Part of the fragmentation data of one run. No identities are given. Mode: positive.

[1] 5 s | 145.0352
122.0192 : 79
121.9661 : 6
120.9808 : 16
102.9702 : 26
99.0440 : 5
97.0076 : 7
84.9598 : 100
56.9652 : 4

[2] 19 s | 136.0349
136.0349 : 29
126.9556 : 5
122.0192 : 100
113.0188 : 41
99.0033 : 13
97.0076 : 10
91.0541 : 4
84.9598 : 10

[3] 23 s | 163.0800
150.0140 : 21
146.9614 : 43
143.9968 : 5
140.0296 : 60
135.0076 : 5
132.0813 : 4
128.9507 : 53
125.9612 : 3
123.9456 : 4
122.0193 : 18
120.9808 : 19
118.9668 : 4
117.9790 : 3
117.0542 : 5
116.9970 : 3
116.0016 : 3
113.9637 : 4
113.0188 : 5
105.0334 : 29
102.9703 : 34
99.0440 : 4
99.0032 : 4
90.9475 : 4
88.9684 : 4
84.9598 : 100
72.9374 : 4
56.9653 : 4
55.9349 : 12

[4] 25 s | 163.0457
163.0459 : 24
146.9612 : 21
143.9974 : 4
141.0253 : 3
140.0297 : 49
139.9823 : 11
135.0078 : 6
134.0126 : 7
128.9508 : 21
120.9808 : 14
117.9797 : 4
117.0548 : 6
105.0337 : 24
102.9703 : 24
84.9598 : 100
56.9653 : 3
55.9349 : 6

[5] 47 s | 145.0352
122.0192 : 79
121.9662 : 5
120.9808 : 14
102.9703 : 28
97.0076 : 7
84.9598 : 100
56.9652 : 4

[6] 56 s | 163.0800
140.9816 : 7
140.0297 : 14
139.9821 : 100
120.9808 : 4
117.0546 : 3
116.9661 : 50
105.0336 : 10
102.9702 : 8
98.9557 : 5
84.9598 : 29
80.9452 : 15

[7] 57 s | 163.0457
163.0458 : 11
140.9821 : 5
140.0299 : 18
139.9822 : 100
138.9857 : 4
120.9807 : 7
116.9662 : 54
105.0336 : 11
102.9703 : 12
98.9558 : 4
84.9598 : 43
80.9452 : 14

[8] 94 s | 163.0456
163.0462 : 9
140.9820 : 4
140.0296 : 17
139.9821 : 100
138.9853 : 5
120.9805 : 7
116.9661 : 51
105.0337 : 8
102.9702 : 11
98.9556 : 5
84.9598 : 47
80.9451 : 15

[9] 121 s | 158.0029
153.9559 : 32
146.9613 : 58
144.9659 : 3
135.9453 : 31
128.9507 : 74
125.9610 : 20
125.0025 : 100
123.9453 : 4
114.9714 : 5
111.9684 : 4
108.9585 : 6
107.9503 : 10
106.9919 : 32
105.9348 : 4
97.0076 : 42
90.9476 : 17
89.9399 : 3
88.9684 : 14
78.9971 : 7
73.9452 : 5
72.9374 : 13
70.9581 : 4
55.9349 : 60
53.9396 : 3

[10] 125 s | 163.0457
163.0456 : 12
140.9828 : 4
140.0297 : 24
139.9821 : 100
138.9860 : 3
120.9805 : 8
116.9661 : 53
105.0336 : 9
102.9704 : 10
98.9557 : 4
84.9598 : 42
80.9452 : 15

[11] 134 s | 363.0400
363.0429 : 54
357.8341 : 10
353.0593 : 100
345.7217 : 10
335.0474 : 57
208.0387 : 11
95.0606 : 10
90.9863 : 7
64.9744 : 8

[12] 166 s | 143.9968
134.0124 : 4
122.0192 : 36
121.9663 : 4
120.9808 : 16
120.0235 : 7
102.9702 : 28
97.0076 : 4
88.0232 : 21
84.9598 : 100
79.0180 : 30
70.0128 : 3
56.9652 : 6

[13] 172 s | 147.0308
142.0255 : 13
124.0148 : 100
123.9645 : 25
123.0228 : 10
122.0191 : 14
120.0229 : 3
97.0074 : 6
88.9524 : 11
84.9598 : 5
69.0338 : 5
64.9276 : 3

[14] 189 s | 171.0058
150.0142 : 100
149.9404 : 10
148.9770 : 29
132.0035 : 15
130.9665 : 9
125.9610 : 8
122.0192 : 60
107.9504 : 4
99.0032 : 10
97.0073 : 3
90.9033 : 4
89.9398 : 3

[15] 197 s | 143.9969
134.0123 : 4
122.0192 : 40
121.9661 : 6
120.9808 : 18
120.0237 : 7
102.9703 : 30
97.0286 : 3
97.0076 : 5
88.0232 : 42
84.9598 : 100
79.0181 : 57
70.0129 : 7
56.9652 : 10

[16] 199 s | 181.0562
159.9693 : 21
141.9588 : 13
131.9743 : 51
113.9637 : 100
90.9477 : 8
83.0492 : 3
72.9373 : 11
72.0810 : 7
69.0339 : 5
56.9426 : 3

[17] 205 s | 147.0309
142.0255 : 17
130.0066 : 3
124.0149 : 100
123.9645 : 40
123.0229 : 4
122.0194 : 17
106.9633 : 4
102.9702 : 3
97.0075 : 15
88.9525 : 12
86.9557 : 3
84.9597 : 21
83.0493 : 4
69.0339 : 10
64.9277 : 4

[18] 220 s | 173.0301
150.0141 : 100
149.9403 : 7
148.9771 : 19
132.0034 : 16
130.9663 : 7
125.9609 : 6
122.0192 : 62
107.9502 : 3
99.0032 : 9
89.9398 : 3

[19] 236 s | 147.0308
147.0312 : 4
142.0256 : 14
124.0149 : 100
123.9644 : 42
123.0229 : 5
122.0192 : 15
97.0076 : 12
88.9529 : 5
84.9598 : 17
83.0130 : 5
69.0339 : 5
64.9276 : 3

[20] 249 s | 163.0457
163.0458 : 55
140.0297 : 100
139.9821 : 68
138.0340 : 8
120.9805 : 7
116.9661 : 38
105.0335 : 29
102.9701 : 13
100.0245 : 7
84.9597 : 47
80.9451 : 11

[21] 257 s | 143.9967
134.0125 : 4
122.0192 : 34
121.9661 : 12
120.9807 : 11
120.0234 : 5
102.9702 : 19
97.0283 : 5
97.0075 : 4
88.0231 : 72
84.9598 : 75
79.0180 : 100
70.0128 : 13
56.9652 : 17

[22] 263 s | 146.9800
146.9803 : 3
142.0257 : 13
124.0149 : 90
123.9644 : 100
123.0228 : 5
122.0192 : 11
105.9539 : 9
104.9079 : 3
97.0076 : 11
92.0181 : 4
88.9526 : 5
84.9598 : 13
69.0338 : 4
64.9276 : 20

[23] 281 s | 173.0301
150.0142 : 100
149.9403 : 24
148.9769 : 13
132.0036 : 15
131.9744 : 4
131.9296 : 8
130.9662 : 4
125.9606 : 6
122.0192 : 63
99.0034 : 10
90.9032 : 9

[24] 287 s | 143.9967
122.0192 : 26
121.9661 : 56
120.9808 : 7
103.9556 : 4
102.9702 : 14
97.0283 : 4
88.0232 : 72
84.9598 : 47
81.0143 : 3
79.0180 : 100
70.0128 : 13
62.9294 : 9
56.9652 : 15

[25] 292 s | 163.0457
163.0458 : 52
140.9720 : 4
140.0297 : 100
139.9821 : 45
138.0339 : 7
131.9740 : 9
122.0194 : 4
116.9661 : 17
113.9639 : 20
105.0335 : 23
102.9703 : 11
100.0243 : 7
90.9475 : 4
84.9597 : 32
80.9451 : 4
72.9375 : 4

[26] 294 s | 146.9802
146.9799 : 5
124.0149 : 20
123.9644 : 100
105.9537 : 7
64.9276 : 19

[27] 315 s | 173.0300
173.0302 : 4
167.9511 : 3
150.0142 : 100
149.9405 : 32
148.9771 : 14
132.0036 : 15
131.9741 : 4
131.9298 : 9
130.9665 : 7
125.9612 : 5
122.0192 : 66
99.0031 : 13
90.9032 : 13

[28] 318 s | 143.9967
122.0192 : 16
121.9661 : 53
120.9808 : 5
103.9555 : 4
102.9702 : 9
97.0283 : 4
88.0231 : 71
84.9597 : 31
79.0180 : 100
70.0128 : 12
62.9294 : 8
56.9652 : 16

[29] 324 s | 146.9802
146.9803 : 4
142.0253 : 4
124.0149 : 21
123.9643 : 100
105.9538 : 6
64.9276 : 19

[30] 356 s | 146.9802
146.9797 : 5
142.0256 : 3
124.0149 : 24
123.9643 : 100
105.9537 : 9
84.9597 : 3
64.9276 : 18

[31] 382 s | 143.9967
122.0191 : 5
121.9661 : 34
102.9701 : 4
97.0283 : 3
88.0231 : 75
84.9597 : 16
79.0180 : 100
70.0128 : 12
62.9294 : 6
56.9652 : 15

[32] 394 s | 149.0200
149.0234 : 100
146.9747 : 4
144.9821 : 21
140.9510 : 13
126.9721 : 29
123.9646 : 4
122.0192 : 6
121.0281 : 22
109.0759 : 3
105.0335 : 41
95.0312 : 4
86.0066 : 5
67.9353 : 21

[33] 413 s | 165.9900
143.9970 : 7
142.9670 : 5
124.0871 : 7
120.9808 : 15
102.9703 : 26
84.9598 : 100

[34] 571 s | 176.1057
135.0795 : 86
134.0712 : 100
85.0810 : 18
82.0522 : 30
55.0059 : 19

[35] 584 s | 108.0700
108.0684 : 100
91.0542 : 9
82.0654 : 9
68.0499 : 11
67.0418 : 9

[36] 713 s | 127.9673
118.9674 : 6
116.9718 : 4
104.9516 : 13
94.0121 : 18
86.9411 : 6
85.0396 : 4
85.0069 : 100
84.0098 : 4
67.9351 : 4
59.9306 : 3
59.0608 : 5

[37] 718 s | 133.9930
123.9642 : 4
121.9662 : 8
121.9566 : 6
120.9656 : 6
120.9571 : 3
119.9572 : 22
118.9594 : 5
117.9594 : 11
113.0167 : 3
110.0160 : 3
108.0114 : 5
102.0099 : 6
101.0110 : 14
100.0058 : 24
99.0059 : 77
98.0072 : 23
91.0005 : 30
90.0007 : 100
89.0020 : 30
84.9598 : 6
80.9953 : 3
64.9276 : 3

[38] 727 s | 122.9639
88.0231 : 39
79.0180 : 100
70.0128 : 16
56.9652 : 31

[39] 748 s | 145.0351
122.0191 : 72
121.9661 : 57
120.9807 : 14
118.9673 : 6
116.9718 : 5
103.9555 : 6
102.9702 : 27
99.0440 : 3
97.0075 : 7
84.9597 : 100
62.9294 : 10
56.9652 : 4

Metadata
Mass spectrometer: Q Exactive
Run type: blank
Title: SEED - Saliva Dataset
Tags: saliva, human, SEED
Accession: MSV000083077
